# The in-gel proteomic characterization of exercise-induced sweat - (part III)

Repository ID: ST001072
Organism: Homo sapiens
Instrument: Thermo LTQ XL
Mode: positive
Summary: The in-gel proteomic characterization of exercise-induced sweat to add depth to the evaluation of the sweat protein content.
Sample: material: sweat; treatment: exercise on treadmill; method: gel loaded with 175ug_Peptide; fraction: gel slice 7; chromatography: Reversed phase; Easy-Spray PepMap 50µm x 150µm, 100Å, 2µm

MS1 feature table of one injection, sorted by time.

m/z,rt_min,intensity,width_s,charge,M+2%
655.282,19.73,6.2e3,136,-,-
739.317,19.73,3.4e3,85,-,-
637.256,19.73,3.1e3,83,-,-
981.439,19.73,2.7e3,85,-,-
524.252,19.78,5.0e3,217,-,-
380.227,19.78,3.3e3,121,-,-
601.367,19.78,2.6e3,66,-,-
402.246,19.96,7.0e3,189,-,-
422.208,19.96,4.9e3,201,-,-
662.178,20.02,2.7e3,77,-,-
382.214,20.02,2.4e3,32,-,-
1086.520,20.02,2.3e3,46,-,-
605.227,20.07,6.7e3,124,-,-
546.234,20.07,3.1e3,33,-,-
582.211,20.07,2.7e3,73,-,-
667.270,20.13,1.1e4,208,-,-
361.026,20.13,3.1e3,198,-,-
635.276,20.18,4.7e3,48,-,-
642.193,20.18,3.7e3,69,-,-
368.194,20.18,3.1e3,116,-,-
567.254,20.18,2.6e3,87,-,-
428.225,20.18,2.5e3,71,-,-
564.247,20.28,3.3e3,98,-,-
673.226,20.39,2.0e3,56,-,-
706.802,20.39,1.7e3,73,-,-
587.738,20.64,8.3e3,42,-,-
873.408,20.64,3.3e3,107,-,-
601.367,20.64,3.3e3,74,-,-
1015.483,20.64,2.8e3,42,-,-
944.446,20.64,2.6e3,58,-,-
575.759,20.79,6.9e3,27,2,-
999.486,20.79,5.8e3,94,-,-
1181.441,20.79,4.5e3,87,-,-
739.374,20.79,4.1e3,120,-,-
469.325,20.79,2.3e3,83,-,-
352.872,20.79,2.0e3,56,-,-
516.314,20.94,4.9e3,232,-,-
1010.455,20.94,4.6e3,65,-,-
796.395,20.94,3.3e3,62,-,-
698.370,20.94,2.6e3,150,-,-
